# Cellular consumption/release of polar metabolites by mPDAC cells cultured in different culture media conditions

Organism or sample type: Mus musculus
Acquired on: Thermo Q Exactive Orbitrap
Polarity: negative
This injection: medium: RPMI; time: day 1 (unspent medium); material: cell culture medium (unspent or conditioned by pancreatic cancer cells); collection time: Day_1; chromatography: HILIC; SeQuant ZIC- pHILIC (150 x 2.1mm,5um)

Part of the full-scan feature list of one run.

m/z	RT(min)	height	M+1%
638.212	11.24	3.6e4	-
728.801	11.24	3.5e4	-
180.901	11.24	2.6e4	-
294.874	11.24	2.4e4	-
668.013	11.24	2.4e4	-
778.773	11.24	2.4e4	-
926.719	11.24	1.9e4	-
154.088	11.24	1.9e4	-
314.907	11.26	1.7e5	-
201.977	11.26	8.9e4	-
132.947	11.26	4.9e4	-
178.942	11.26	4.0e4	-
612.807	11.26	2.9e4	-
816.770	11.26	2.8e4	-
139.981	11.26	2.5e4	-
680.796	11.26	2.4e4	-
719.774	11.26	2.4e4	-
73.233	11.26	2.3e4	-
136.951	11.26	2.2e4	-
398.889	11.26	2.1e4	-
652.761	11.26	2.1e4	-
510.863	11.28	2.0e5	-
118.952	11.28	1.8e5	-
136.963	11.28	8.6e4	-
706.821	11.28	8.0e4	-
180.953	11.28	7.9e4	-
392.907	11.28	5.0e4	-
158.927	11.28	4.8e4	-
178.886	11.28	3.4e4	-
684.838	11.28	3.2e4	-
212.891	11.28	2.8e4	-
708.784	11.28	1.9e4	-
464.152	11.28	1.8e4	-
216.930	11.30	1.8e5	-
608.841	11.30	1.5e5	-
586.859	11.30	1.2e5	-
103.004	11.30	1.1e5	-
140.978	11.30	7.7e4	-
804.797	11.30	5.3e4	-
730.765	11.30	5.2e4	-
96.985	11.30	3.5e4	-
806.761	11.30	3.3e4	-
718.792	11.30	2.9e4	-
828.743	11.30	2.7e4	-
152.928	11.30	2.3e4	-
490.885	11.30	2.1e4	-
199.948	11.32	2.2e4	-
636.802	11.32	1.9e4	-
200.945	11.34	5.3e4	-
326.063	11.34	4.1e4	-
826.779	11.34	2.4e4	-
514.827	11.34	2.4e4	-
194.923	11.34	2.1e4	-
611.806	11.34	2.0e4	-
586.764	11.34	1.8e4	-
534.808	11.36	6.2e4	-
496.866	11.36	4.2e4	-
156.950	11.36	2.0e4	-
159.607	11.36	1.9e4	-
532.845	11.38	5.7e4	-
137.019	11.38	4.5e4	-
91.031	11.38	3.4e4	-
556.834	11.38	2.5e4	-
729.784	11.38	2.4e4	-
237.010	11.38	2.3e4	-
342.092	11.38	2.2e4	-
294.403	11.38	1.8e4	-
332.984	11.40	1.1e5	-
137.043	11.40	9.7e4	-
137.012	11.40	7.0e4	-
454.842	11.40	5.2e4	-
137.039	11.40	4.9e4	-
135.022	11.40	3.1e4	-
137.052	11.40	2.6e4	-
138.021	11.40	2.6e4	-
208.206	11.40	2.4e4	-
182.022	11.40	2.3e4	-
194.973	11.40	2.2e4	-
99.009	11.40	2.0e4	-
753.663	11.40	1.9e4	-
662.389	11.40	1.9e4	-
630.824	11.42	6.6e4	-
434.867	11.42	6.3e4	-
159.550	11.42	4.3e4	-
242.992	11.42	3.6e4	-
182.998	11.42	3.3e4	-
258.952	11.42	3.2e4	-
518.823	11.42	2.5e4	-
335.074	11.42	2.5e4	-
159.492	11.42	2.1e4	-
438.856	11.42	2.1e4	-
469.737	11.42	1.8e4	-
356.930	11.44	7.7e4	-
74.024	11.44	6.4e4	-
283.050	11.44	3.0e4	-
234.003	11.44	2.7e4	-
469.207	11.44	2.7e4	-
336.879	11.44	2.2e4	-
188.094	11.44	1.9e4	-
276.963	11.46	1.3e5	-
76.971	11.46	1.1e5	-
356.864	11.46	3.2e4	-
423.932	11.46	2.0e4	-
137.034	11.48	1.5e5	16
312.984	11.48	1.5e5	-
96.978	11.48	1.1e5	-
137.036	11.48	8.8e4	-
163.026	11.48	3.2e4	-
280.912	11.48	3.0e4	-
662.395	11.48	2.6e4	-
118.015	11.48	2.6e4	-
169.986	11.48	2.5e4	-
490.837	11.48	2.2e4	-
157.088	11.48	2.0e4	-
320.970	11.50	1.7e5	-
129.040	11.50	1.0e5	-
319.974	11.50	4.0e4	-
454.816	11.50	3.7e4	-
424.055	11.50	3.3e4	-
390.962	11.50	2.6e4	-
75.000	11.50	2.4e4	-
134.019	11.50	2.3e4	-
352.852	11.50	1.9e4	-
394.849	11.52	2.2e5	-
412.860	11.52	9.2e4	-
325.079	11.52	8.5e4	-
394.036	11.52	4.1e4	-
198.919	11.52	3.7e4	-
456.849	11.52	3.2e4	-
137.052	11.52	2.5e4	-
498.848	11.52	2.4e4	-
222.063	11.52	2.2e4	-
142.052	11.52	2.1e4	-
255.914	11.54	1.2e5	-
256.912	11.54	6.7e4	-
430.871	11.54	5.8e4	-
398.948	11.54	4.9e4	-
472.827	11.54	4.5e4	-
358.889	11.54	4.2e4	-
299.017	11.54	4.0e4	-
378.889	11.54	3.5e4	-
285.021	11.54	3.4e4	-
137.015	11.54	2.6e4	-
452.828	11.54	2.3e4	-
174.955	11.54	2.3e4	-
436.805	11.54	1.9e4	-
436.868	11.54	1.9e4	-
236.904	11.56	1.7e5	-
392.860	11.56	1.4e5	-
336.889	11.56	7.0e4	-
274.874	11.56	6.8e4	-
316.879	11.56	5.2e4	-
296.871	11.56	4.9e4	-
256.919	11.56	4.6e4	-
317.985	11.56	4.6e4	-
362.999	11.56	3.2e4	-
396.995	11.56	2.4e4	-
554.827	11.56	2.3e4	-
410.870	11.58	1.8e5	14
355.013	11.58	1.0e5	-
315.882	11.58	9.0e4	-
296.059	11.58	6.9e4	-
428.881	11.58	4.8e4	-
159.555	11.58	3.6e4	-
273.925	11.58	2.4e4	-
159.611	11.58	2.0e4	-
176.897	11.58	2.0e4	-
318.981	11.60	1.4e5	-
283.032	11.60	5.3e4	-
488.849	11.60	4.7e4	-
310.995	11.60	3.5e4	-
388.973	11.60	3.5e4	-
156.937	11.60	3.2e4	-
121.030	11.60	2.3e4	-
470.838	11.62	4.5e4	-
240.007	11.62	4.1e4	-
393.860	11.62	2.4e4	-
548.815	11.62	2.1e4	-
523.382	11.62	1.9e4	-
374.850	11.64	1.2e5	15
165.021	11.64	7.6e4	-
361.010	11.64	5.3e4	-
368.915	11.64	4.9e4	-
412.028	11.64	4.9e4	-
396.959	11.64	4.0e4	-
174.940	11.64	2.5e4	-
651.075	11.64	2.4e4	-
360.014	11.64	2.0e4	-
245.127	11.66	5.8e4	-
294.882	11.66	4.9e4	-
865.169	11.66	2.4e4	-
629.094	11.66	2.2e4	-
198.993	11.66	2.2e4	-
241.003	11.68	1.4e5	-
433.137	11.68	8.7e4	15
486.860	11.68	7.0e4	-
173.106	11.68	4.6e4	-
255.094	11.68	2.9e4	-
575.079	11.68	2.2e4	-
319.981	11.68	2.0e4	-
753.671	11.68	1.9e4	-
166.027	11.68	1.8e4	-
673.057	11.68	1.8e4	-
455.119	11.70	5.2e4	-
94.993	11.70	4.3e4	-
531.114	11.70	4.0e4	-
434.879	11.70	2.9e4	-
294.399	11.70	2.1e4	-
580.103	11.72	7.7e4	-
238.912	11.72	3.3e4	-
307.119	11.72	3.0e4	-
427.892	11.74	1.3e5	-
409.882	11.74	6.8e4	-
553.096	11.74	3.3e4	-
357.142	11.74	2.8e4	-
477.101	11.74	2.1e4	-
139.977	11.74	1.9e4	-
390.871	11.76	1.3e5	35
356.901	11.76	5.4e4	-
254.930	11.76	5.2e4	-
94.993	11.76	3.9e4	-
487.859	11.76	2.5e4	-
152.987	11.78	1.8e5	-
313.893	11.78	8.9e4	-
115.004	11.78	4.8e4	-
327.073	11.78	2.8e4	-
76.971	11.80	1.5e5	-
175.948	11.80	1.2e5	-
372.861	11.80	3.3e4	-
638.194	11.80	3.1e4	-
196.930	11.80	2.9e4	-
116.960	11.80	2.3e4	-
468.849	11.80	2.3e4	-
114.020	11.80	2.1e4	-
423.940	11.80	2.0e4	-
176.945	11.82	8.0e4	-
195.073	11.82	4.5e4	-
272.934	11.82	3.7e4	-
335.104	11.82	3.4e4	-
140.036	11.82	1.9e4	-
384.524	11.82	1.8e4	-
504.870	11.84	1.4e5	-
265.975	11.84	1.0e5	-
329.142	11.84	9.4e4	-
176.952	11.84	3.9e4	-
78.958	11.84	3.3e4	-
506.867	11.84	2.8e4	-
186.986	11.84	2.6e4	-
553.872	11.84	2.4e4	-
335.057	11.84	2.3e4	-
147.040	11.84	2.0e4	-
297.155	11.84	1.9e4	-
217.073	11.84	1.8e4	-
254.923	11.86	1.5e5	-
235.915	11.86	6.7e4	-
343.953	11.86	4.9e4	-
474.051	11.86	4.5e4	-
167.998	11.86	3.0e4	-
108.030	11.86	2.9e4	-
552.028	11.86	2.7e4	-
152.003	11.86	2.1e4	-
416.868	11.86	1.8e4	-
534.063	11.86	1.8e4	-
396.073	11.88	1.1e5	18
271.936	11.88	5.9e4	-
136.041	11.88	4.7e4	-
236.912	11.88	4.6e4	-
159.551	11.88	3.9e4	-
582.848	11.88	2.8e4	-
140.073	11.88	2.5e4	-
606.227	11.88	2.4e4	-
332.919	11.88	1.8e4	-
298.095	11.90	1.0e5	16
505.870	11.90	4.3e4	-
436.041	11.90	2.9e4	-
355.904	11.90	2.0e4	-
512.856	11.90	1.9e4	-
586.762	11.90	1.8e4	-
76.971	11.92	1.5e5	-
428.890	11.92	7.2e4	-
410.880	11.92	3.5e4	-
662.406	11.92	2.2e4	-
314.891	11.94	5.2e4	-
170.998	11.96	2.1e5	-
180.054	11.96	1.2e5	-
265.044	11.96	4.7e4	-
115.004	11.96	4.5e4	-
314.123	11.96	2.8e4	-
291.972	11.96	2.3e4	-
265.150	11.96	2.2e4	-
137.988	11.96	2.2e4	-
133.993	11.96	2.0e4	-
314.968	11.96	1.9e4	-
439.942	11.96	1.8e4	-
564.838	11.96	1.8e4	-
135.946	11.98	1.7e5	-
156.983	11.98	1.2e5	-
425.084	11.98	4.4e4	-
234.961	11.98	4.3e4	-
312.939	11.98	2.5e4	-
157.052	11.98	2.3e4	-
444.904	11.98	2.3e4	-
523.377	11.98	2.3e4	-
292.202	11.98	2.0e4	-
254.941	11.98	2.0e4	-
236.931	12.00	3.6e4	-
116.036	12.00	3.5e4	-
229.954	12.00	2.9e4	-
361.964	12.00	2.6e4	-
369.950	12.00	2.3e4	-
99.009	12.00	1.8e4	-
114.057	12.00	1.8e4	-
76.971	12.02	1.8e5	-
310.011	12.02	2.8e4	-
386.147	12.02	2.4e4	-
134.866	12.02	1.9e4	-
119.036	12.02	1.9e4	-
80.917	12.04	5.1e4	-
260.894	12.04	3.7e4	-
236.990	12.04	3.4e4	-
294.908	12.04	2.3e4	-
285.124	12.04	1.9e4	-
158.945	12.06	7.2e4	-
325.187	12.06	3.7e4	-
132.869	12.06	2.6e4	-
286.108	12.06	2.1e4	-
159.610	12.06	2.0e4	-
236.923	12.06	1.9e4	-
127.949	12.06	1.8e4	-
78.919	12.08	5.1e4	-
294.401	12.08	1.9e4	-
335.074	12.08	1.9e4	-
219.564	12.10	9.0e4	-
311.171	12.10	4.7e4	-
614.103	12.10	3.7e4	-
499.153	12.10	2.5e4	-
256.881	12.10	2.1e4	-
350.097	12.12	5.8e4	-
115.004	12.12	5.1e4	-
538.113	12.12	3.3e4	-
118.999	12.12	2.5e4	-
865.181	12.12	2.3e4	-
276.104	12.14	1.1e5	-
137.941	12.14	6.9e4	-
149.010	12.14	5.7e4	-
692.082	12.14	2.4e4	-
125.901	12.14	2.3e4	-
248.082	12.14	1.8e4	-
167.015	12.16	3.2e4	-
227.131	12.16	2.5e4	-
123.990	12.16	2.2e4	-
275.937	12.16	1.9e4	-
221.033	12.18	1.3e5	-
231.943	12.18	8.5e4	-
189.078	12.18	1.8e4	-
316.889	12.20	2.3e4	-
122.010	12.20	2.0e4	-
274.908	12.20	1.8e4	-
159.493	12.20	1.8e4	-
220.025	12.22	1.8e4	-
94.971	12.24	2.2e4	-
94.994	12.26	5.3e4	-
335.905	12.26	2.9e4	-
638.219	12.26	2.0e4	-
111.010	12.26	2.0e4	-
190.037	12.26	1.9e4	-
210.933	12.28	1.9e5	-
298.119	12.28	1.3e5	-
209.936	12.28	4.2e4	-
277.966	12.28	3.3e4	-
412.094	12.28	2.8e4	-
396.868	12.28	2.4e4	-
135.046	12.28	2.0e4	-
428.841	12.28	2.0e4	-
173.047	12.28	1.8e4	-
233.926	12.31	9.1e4	-
307.153	12.31	7.9e4	-
78.960	12.31	7.3e4	-
234.923	12.31	5.8e4	-
188.094	12.31	5.0e4	-
224.918	12.31	4.9e4	-
378.883	12.33	2.3e4	-
553.905	12.33	2.3e4	-
135.031	12.33	2.2e4	-
253.885	12.33	2.2e4	-
159.031	12.33	1.9e4	-
206.951	12.33	1.9e4	-
194.050	12.33	1.9e4	-
212.060	12.35	1.7e5	-
172.967	12.35	2.8e4	-
302.003	12.35	2.4e4	-
284.093	12.35	1.9e4	-
411.093	12.37	1.3e5	-
286.914	12.37	9.1e4	-
147.040	12.37	8.4e4	-
311.904	12.37	7.1e4	-
194.941	12.37	2.7e4	-
115.921	12.37	2.6e4	-
143.072	12.37	2.3e4	-
127.949	12.37	1.9e4	-
